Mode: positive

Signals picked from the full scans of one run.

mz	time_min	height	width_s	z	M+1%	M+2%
352.304	15.90	4.1e1	5	-	-	-
632.438	15.90	3.5e1	7	-	-	-
474.395	15.91	9.6e1	6	-	-	-
469.436	15.91	9.3e1	5	-	-	-
542.551	15.91	8.0e1	4	-	-	-
486.496	15.91	6.1e1	12	-	-	-
349.281	15.91	5.3e1	3	-	-	-
371.280	15.91	5.1e1	7	-	-	-
758.567	15.91	4.4e1	3	-	-	-
430.433	15.91	3.4e1	2	-	-	-
445.326	15.91	1.5e2	31	-	-	-
621.594	15.91	1.3e2	36	-	-	-
500.411	15.91	8.3e1	6	-	-	-
540.429	15.91	8.0e1	11	-	-	-
460.384	15.91	7.0e1	4	-	-	-
718.696	15.91	5.3e1	8	-	-	-
398.364	15.91	4.7e1	16	-	-	-
437.366	15.92	1.2e2	11	-	-	-
528.536	15.92	9.1e1	5	-	-	-
411.358	15.92	8.9e1	6	-	-	-
668.601	15.92	8.9e1	8	-	-	-
616.441	15.92	7.4e1	5	-	-	-
282.275	15.92	6.1e1	4	-	-	-
380.208	15.92	4.2e1	3	-	-	-
662.638	15.93	1.4e2	36	1	49	-
559.486	15.93	1.3e2	13	-	-	-
545.464	15.93	1.3e2	4	-	-	-
485.380	15.93	1.1e2	43	-	-	-
499.498	15.93	1.0e2	37	-	-	-
141.985	15.93	6.4e1	4	-	-	-
716.683	15.93	5.4e1	4	-	-	-
489.327	15.93	5.3e1	6	-	-	-
458.465	15.93	4.4e1	15	-	-	-
667.564	15.93	4.3e1	7	-	-	-
680.568	15.93	3.4e1	5	-	-	-
631.580	15.94	1.2e2	21	-	-	-
665.653	15.94	6.3e1	10	-	-	-
420.349	15.94	5.2e1	9	-	-	-
738.651	15.94	4.4e1	4	-	-	-
587.511	15.95	1.5e2	9	-	-	-
445.329	15.95	1.3e2	7	-	-	-
573.505	15.95	1.3e2	6	-	-	-
517.442	15.95	1.2e2	6	-	-	-
489.403	15.95	1.0e2	6	-	-	-
585.503	15.95	1.0e2	7	-	-	-
473.363	15.95	8.9e1	5	-	-	-
412.383	15.95	6.8e1	3	-	-	-
409.354	15.95	6.8e1	17	-	-	-
671.577	15.95	6.4e1	2	-	-	-
441.416	15.95	5.2e1	6	-	-	-
341.281	15.95	4.8e1	4	-	-	-
515.420	15.96	8.1e1	6	-	-	-
514.521	15.96	7.2e1	17	1	44	-
658.613	15.97	1.1e2	25	1	58	-
698.614	15.97	9.1e1	8	-	-	-
443.331	15.97	8.2e1	4	-	-	-
500.401	15.97	7.8e1	7	-	-	-
645.602	15.97	7.5e1	5	-	-	-
415.302	15.97	6.8e1	24	-	-	-
413.382	15.97	4.2e1	7	-	-	-
414.396	15.97	3.8e1	4	-	-	-
423.354	15.97	1.3e2	13	-	-	-
676.654	15.97	1.2e2	23	-	-	-
513.510	15.97	1.0e2	16	-	-	-
357.261	15.97	9.2e1	19	-	-	-
641.561	15.97	8.6e1	12	-	-	-
427.384	15.97	7.7e1	6	-	-	-
597.606	15.97	7.7e1	6	-	-	-
568.450	15.97	7.1e1	4	-	-	-
141.988	15.97	5.7e1	15	-	-	-
745.555	15.97	3.5e1	4	-	-	-
498.393	15.98	1.3e2	16	-	-	-
447.354	15.98	1.2e2	13	-	-	-
595.587	15.98	1.2e2	12	-	-	-
449.380	15.98	1.1e2	5	-	-	-
354.291	15.98	6.0e1	6	-	-	-
716.692	15.98	5.3e1	4	-	-	-
663.454	15.98	5.1e1	2	-	-	-
375.266	15.98	5.0e1	10	-	-	-
704.547	15.98	4.5e1	7	-	-	-
444.447	15.98	3.9e1	13	-	-	-
656.573	15.99	1.4e2	11	-	-	-
619.578	15.99	1.3e2	21	-	-	-
462.400	15.99	1.1e2	4	-	-	-
649.620	15.99	1.0e2	8	-	-	-
182.970	15.99	1.0e2	11	-	-	-
686.638	15.99	9.1e1	16	-	-	-
660.487	15.99	6.5e1	7	-	-	-
511.383	15.99	5.9e1	7	-	-	-
622.279	15.99	5.5e1	5	-	-	-
432.346	15.99	5.0e1	6	-	-	-
603.553	16.00	1.6e2	21	-	-	-
621.595	16.00	1.4e2	5	-	-	-
503.422	16.00	1.3e2	44	-	-	-
623.277	16.00	1.0e2	6	3	95	-
285.300	16.00	6.0e1	4	-	-	-
282.278	16.00	4.9e1	4	-	-	-
378.305	16.00	4.7e1	4	-	-	-
599.399	16.00	4.6e1	4	-	-	-
921.695	16.00	4.2e1	3	-	-	-
617.569	16.01	1.4e2	19	-	-	-
664.656	16.01	1.1e2	17	-	-	-
672.624	16.01	1.0e2	8	-	-	-
597.482	16.01	7.7e1	7	-	-	-
469.364	16.01	7.2e1	6	-	-	-
704.686	16.01	7.0e1	4	-	-	-
420.346	16.01	5.2e1	5	-	-	-
322.292	16.01	4.5e1	8	-	-	-
395.342	16.01	3.6e1	2	-	-	-
533.469	16.02	1.5e2	12	-	-	-
612.528	16.02	1.5e2	17	-	-	-
609.600	16.02	1.2e2	7	-	-	-
487.377	16.02	1.1e2	11	-	-	-
515.415	16.02	9.2e1	2	-	-	-
421.343	16.02	8.0e1	4	-	-	-
661.634	16.02	6.6e1	4	-	-	-
382.334	16.02	4.0e1	9	-	-	-
642.564	16.02	1.5e2	4	-	-	-
660.620	16.02	1.3e2	20	-	-	-
491.419	16.02	1.2e2	6	-	-	-
512.404	16.02	1.1e2	31	-	-	-
654.573	16.02	1.0e2	4	-	-	-
513.414	16.02	9.3e1	6	-	-	-
643.558	16.02	8.5e1	8	-	-	-
513.521	16.02	7.2e1	7	-	-	-
638.536	16.02	7.2e1	8	-	-	-
420.357	16.02	4.8e1	6	-	-	-
577.391	16.02	4.6e1	7	-	-	-
730.699	16.02	4.4e1	6	-	-	-
650.633	16.03	1.5e2	7	-	-	-
447.360	16.03	1.1e2	14	-	-	-
475.393	16.03	1.1e2	14	-	-	-
638.645	16.03	1.1e2	8	-	-	-
461.375	16.03	1.0e2	22	-	-	-
698.597	16.03	9.9e1	5	-	-	-
439.389	16.03	9.4e1	30	-	-	-
486.391	16.03	6.7e1	9	-	-	-
659.508	16.03	6.5e1	16	-	-	-
500.510	16.03	6.1e1	5	-	-	-
724.641	16.03	5.5e1	6	-	-	-
368.314	16.03	4.3e1	4	-	-	-
595.582	16.04	1.4e2	31	-	-	-
607.588	16.04	1.4e2	4	-	-	-
497.481	16.04	1.4e2	7	-	-	-
664.649	16.04	1.2e2	9	-	-	-
425.370	16.04	1.0e2	10	-	-	-
421.349	16.04	8.6e1	19	-	-	-
500.405	16.04	7.3e1	5	-	-	-
140.996	16.04	7.3e1	4	-	-	-
708.686	16.04	6.1e1	5	-	-	-
720.715	16.04	4.2e1	17	-	-	-
430.326	16.04	3.9e1	3	-	-	-
459.348	16.05	1.1e2	16	-	-	-
678.662	16.05	1.0e2	11	-	-	-
746.553	16.05	8.5e1	7	-	-	-
677.656	16.05	5.9e1	6	-	-	-
644.465	16.05	4.9e1	4	-	-	-
536.156	16.05	3.8e1	5	-	-	-
438.386	16.06	1.6e2	22	-	-	-
512.410	16.06	1.1e2	2	-	-	-
488.406	16.06	1.1e2	15	-	-	-
473.371	16.06	1.1e2	7	-	-	-
462.395	16.06	1.0e2	12	-	-	-
583.475	16.06	9.9e1	10	-	-	-
468.363	16.06	8.0e1	4	-	-	-
363.279	16.06	7.2e1	4	-	-	-
691.672	16.06	5.7e1	10	-	-	-
412.384	16.06	5.2e1	4	-	-	-
384.352	16.06	4.0e1	6	-	-	-
142.994	16.06	3.4e1	6	-	-	-
426.393	16.07	1.5e2	7	-	-	-
571.471	16.07	1.4e2	34	-	-	-
545.473	16.07	1.3e2	17	-	-	-
476.413	16.07	1.2e2	36	-	-	-
658.607	16.07	1.2e2	8	-	-	-
463.393	16.07	1.1e2	20	-	-	-
726.626	16.07	8.4e1	5	-	-	-
611.504	16.07	7.4e1	8	-	-	-
471.362	16.07	6.1e1	4	-	-	-
665.669	16.07	5.8e1	3	-	-	-
707.468	16.07	4.8e1	11	-	-	-
811.495	16.07	3.9e1	4	-	-	-
184.988	16.08	1.6e2	19	-	-	-
624.618	16.08	1.5e2	8	-	-	-
629.552	16.08	1.1e2	7	-	-	-
475.389	16.08	1.1e2	11	-	-	-
448.378	16.08	9.8e1	29	-	-	-
540.427	16.08	7.1e1	4	-	-	-
149.026	16.08	5.7e1	49	-	-	-
381.326	16.08	4.4e1	5	-	-	-
640.576	16.08	1.2e2	4	-	-	-
613.519	16.08	1.1e2	4	-	-	-
542.562	16.08	8.2e1	6	-	-	-
609.480	16.08	6.8e1	5	-	-	-
471.465	16.08	5.0e1	11	-	-	-
282.279	16.08	4.9e1	8	-	-	-
405.320	16.08	4.7e1	5	-	-	-
701.653	16.08	3.9e1	4	-	-	-
633.586	16.09	1.3e2	5	-	-	-
489.404	16.09	1.2e2	4	-	-	-
357.257	16.09	9.7e1	6	-	-	-
443.333	16.09	9.6e1	13	-	-	-
637.627	16.09	8.8e1	13	-	-	-
102.089	16.09	5.4e1	3	-	-	-
417.313	16.09	4.7e1	5	-	-	-
603.546	16.10	1.6e2	13	-	-	-
498.391	16.10	1.4e2	16	-	-	-
543.440	16.10	1.1e2	6	-	-	-
435.361	16.10	1.0e2	37	-	-	-
366.315	16.10	9.2e1	14	-	-	-
609.609	16.10	9.2e1	2	-	-	-
666.659	16.10	8.7e1	8	-	-	-
365.288	16.10	6.4e1	5	-	-	-
458.357	16.10	5.8e1	10	-	-	-
747.564	16.10	5.6e1	8	-	-	-
387.267	16.10	4.6e1	11	-	-	-
477.404	16.11	1.4e2	18	-	-	-
443.327	16.11	9.8e1	6	-	-	-
556.564	16.11	9.2e1	18	-	-	-
611.606	16.11	7.9e1	7	-	-	-
661.621	16.11	7.0e1	6	-	-	-
402.291	16.11	5.2e1	8	-	-	-
407.327	16.11	4.8e1	5	-	-	-
375.272	16.11	4.2e1	9	-	-	-
384.344	16.11	3.8e1	5	-	-	-
642.559	16.12	1.5e2	3	-	-	-
702.534	16.12	1.4e2	10	-	-	-
481.442	16.12	1.3e2	11	-	-	-
485.384	16.12	1.3e2	14	-	-	-
584.495	16.12	1.3e2	6	-	-	-
635.605	16.12	1.0e2	4	-	-	-
357.262	16.12	1.0e2	9	-	-	-
652.655	16.12	9.9e1	14	-	-	-
668.589	16.12	9.5e1	5	-	-	-
659.522	16.12	9.2e1	5	-	-	-
456.440	16.12	8.7e1	5	-	-	-
469.443	16.12	8.4e1	4	-	-	-
596.491	16.12	8.3e1	7	-	-	-
411.352	16.12	8.1e1	8	-	-	-
597.599	16.12	7.0e1	12	-	-	-
217.107	16.12	5.1e1	28	-	-	-
545.460	16.13	1.4e2	17	-	-	-
621.599	16.13	1.3e2	13	-	-	-
684.604	16.13	1.1e2	4	-	-	-
501.405	16.13	9.5e1	5	-	-	-
698.623	16.13	9.5e1	5	-	-	-
692.675	16.13	8.3e1	9	-	-	-
663.646	16.13	8.0e1	7	-	-	-
446.350	16.13	7.2e1	9	-	-	-
542.554	16.13	6.9e1	4	-	-	-
500.413	16.13	6.6e1	4	-	-	-
429.317	16.13	6.5e1	7	-	-	-
351.270	16.13	4.2e1	4	-	-	-
502.420	16.13	1.1e2	11	-	-	-
654.580	16.13	1.0e2	11	-	-	-
649.634	16.13	9.3e1	4	-	-	-
182.967	16.13	8.6e1	8	-	-	-
186.983	16.13	7.9e1	17	-	-	-
528.537	16.13	7.4e1	9	-	-	-
353.286	16.13	6.9e1	25	-	-	-
609.493	16.13	6.0e1	4	-	-	-
341.281	16.13	5.3e1	17	-	-	-
751.511	16.13	4.1e1	4	-	-	-
527.533	16.14	9.3e1	10	-	-	-
441.352	16.14	8.7e1	3	-	-	-
474.395	16.14	8.4e1	18	-	-	-
394.341	16.14	7.2e1	10	-	-	-
442.435	16.14	6.1e1	5	-	-	-
529.424	16.15	1.6e2	29	-	-	-
610.611	16.15	1.5e2	4	-	-	-
601.534	16.15	1.4e2	7	-	-	-
513.511	16.15	8.7e1	16	-	-	-
686.638	16.15	7.9e1	4	-	-	-
703.538	16.15	7.9e1	3	-	-	-
419.331	16.15	7.8e1	8	-	-	-
457.348	16.15	7.1e1	4	-	-	-
653.538	16.15	6.1e1	6	-	-	-
533.364	16.15	5.9e1	9	-	-	-
610.170	16.15	4.5e1	8	-	-	-
352.309	16.15	4.3e1	6	-	-	-
670.585	16.16	1.3e2	6	-	-	-
453.404	16.16	1.1e2	18	-	-	-
678.661	16.16	1.1e2	10	1	46	-
335.274	16.16	1.1e2	4	-	-	-
465.330	16.16	1.1e2	3	1	49	-
635.616	16.16	1.0e2	6	-	-	-
573.508	16.16	9.4e1	11	-	-	-
422.367	16.16	8.8e1	11	-	-	-
597.493	16.16	8.8e1	4	-	-	-
428.406	16.16	6.3e1	7	-	-	-
313.237	16.16	6.1e1	16	-	-	-
570.583	16.16	5.8e1	5	-	-	-
660.473	16.16	5.2e1	4	-	-	-
707.474	16.16	5.0e1	3	-	-	-
405.314	16.16	4.5e1	5	-	-	-
438.383	16.17	1.5e2	6	-	-	-
573.402	16.17	1.4e2	11	-	-	-
587.508	16.17	1.3e2	5	-	-	-
502.428	16.17	1.2e2	16	-	-	-
640.559	16.17	1.2e2	4	-	-	-
425.368	16.17	1.0e2	6	-	-	-
647.615	16.17	8.6e1	10	-	-	-
474.388	16.17	8.1e1	4	-	-	-
363.279	16.17	7.1e1	9	-	-	-
673.612	16.17	6.4e1	5	-	-	-
740.652	16.17	5.5e1	3	-	-	-
413.380	16.17	4.6e1	5	-	-	-
626.555	16.18	1.4e2	4	-	-	-
516.445	16.18	1.3e2	18	-	-	-
664.661	16.18	1.1e2	8	-	-	-
367.305	16.18	8.6e1	26	-	-	-
319.296	16.18	8.2e1	3	-	-	-
500.512	16.18	7.8e1	5	-	-	-
717.548	16.18	6.9e1	4	-	-	-
486.495	16.18	6.0e1	14	-	-	-
714.675	16.18	5.6e1	6	-	-	-
401.285	16.19	1.5e2	27	-	-	-
519.454	16.19	1.4e2	7	-	-	-
397.341	16.19	7.0e1	19	-	-	-
338.335	16.19	6.6e1	3	-	-	-
291.253	16.19	6.4e1	15	-	-	-
469.358	16.19	6.1e1	4	-	-	-
414.393	16.19	4.6e1	5	-	-	-
471.468	16.19	4.4e1	3	-	-	-
711.624	16.19	3.4e1	3	-	-	-
617.566	16.19	1.3e2	7	-	-	-
674.642	16.19	1.1e2	20	-	-	-
391.288	16.19	1.0e2	18	-	-	-
657.569	16.19	9.8e1	3	-	-	-
663.652	16.19	6.3e1	5	-	-	-
575.518	16.20	1.6e2	7	-	-	-
615.528	16.20	1.4e2	3	-	-	-
601.523	16.20	1.4e2	6	-	-	-
716.546	16.20	1.2e2	11	-	-	-
641.549	16.20	9.2e1	4	-	-	-
541.437	16.20	9.1e1	24	-	-	-
540.428	16.20	7.4e1	4	-	-	-
702.674	16.20	6.2e1	5	-	-	-
921.691	16.20	3.7e1	5	-	-	-
477.411	16.21	1.2e2	7	-	-	-
491.427	16.21	1.2e2	3	-	-	-
716.557	16.21	1.2e2	8	1	70	-
702.531	16.21	1.2e2	10	-	-	-
686.523	16.21	1.1e2	10	-	-	-
511.391	16.21	6.0e1	5	-	-	-
533.366	16.21	5.3e1	4	-	-	-
472.479	16.21	4.8e1	4	-	-	-
705.500	16.21	4.8e1	7	-	-	-
732.693	16.21	4.5e1	7	-	-	-
542.430	16.22	1.4e2	3	-	-	-
425.372	16.22	1.1e2	6	-	-	-
366.312	16.22	1.1e2	6	-	-	-
638.648	16.22	9.8e1	4	-	-	-
499.393	16.22	9.7e1	25	-	-	-
712.606	16.22	8.1e1	8	-	-	-
355.291	16.22	7.1e1	14	-	-	-
102.087	16.22	6.1e1	3	-	-	-
680.701	16.22	5.1e1	4	-	-	-
720.705	16.22	4.2e1	3	-	-	-
382.338	16.22	4.2e1	8	-	-	-
396.334	16.23	1.5e2	45	-	-	-
401.282	16.23	1.4e2	7	-	-	-
662.638	16.23	1.3e2	9	-	-	-
487.372	16.23	1.2e2	8	-	-	-
517.439	16.23	1.2e2	11	-	-	-
447.362	16.23	1.1e2	14	-	-	-
515.414	16.23	9.6e1	4	-	-	-
645.598	16.23	8.7e1	5	-	-	-
422.365	16.23	8.4e1	5	-	-	-
556.565	16.23	8.4e1	5	-	-	-
596.499	16.23	7.8e1	5	-	-	-
471.364	16.23	6.7e1	5	-	-	-
430.326	16.23	3.6e1	4	-	-	-
650.636	16.24	1.6e2	13	-	-	-
559.482	16.24	1.2e2	17	-	-	-
491.421	16.24	1.2e2	7	-	-	-
451.394	16.24	1.1e2	4	-	-	-
513.406	16.24	1.1e2	6	-	-	-
542.556	16.24	7.0e1	5	-	-	-
714.557	16.24	5.9e1	4	-	-	-
338.338	16.24	5.5e1	27	-	-	-
529.418	16.24	1.5e2	3	-	-	-
479.426	16.24	1.4e2	40	-	-	-
571.468	16.24	1.4e2	12	-	-	-
533.476	16.24	1.4e2	15	-	-	-
569.566	16.24	1.2e2	3	-	-	-
423.357	16.24	1.1e2	11	-	-	-
672.625	16.24	1.1e2	10	-	-	-
637.619	16.24	8.6e1	5	-	-	-
707.479	16.24	6.3e1	8	-	-	-
644.475	16.24	6.0e1	6	-	-	-
747.548	16.24	6.0e1	5	-	-	-
458.354	16.24	5.7e1	4	-	-	-
570.589	16.24	5.4e1	4	-	-	-
389.286	16.24	5.2e1	12	-	-	-
751.498	16.24	3.9e1	8	-	-	-
438.387	16.25	1.6e2	8	-	-	-
445.321	16.25	1.4e2	21	-	-	-
437.375	16.25	1.2e2	9	-	-	-
541.441	16.25	8.1e1	5	-	-	-
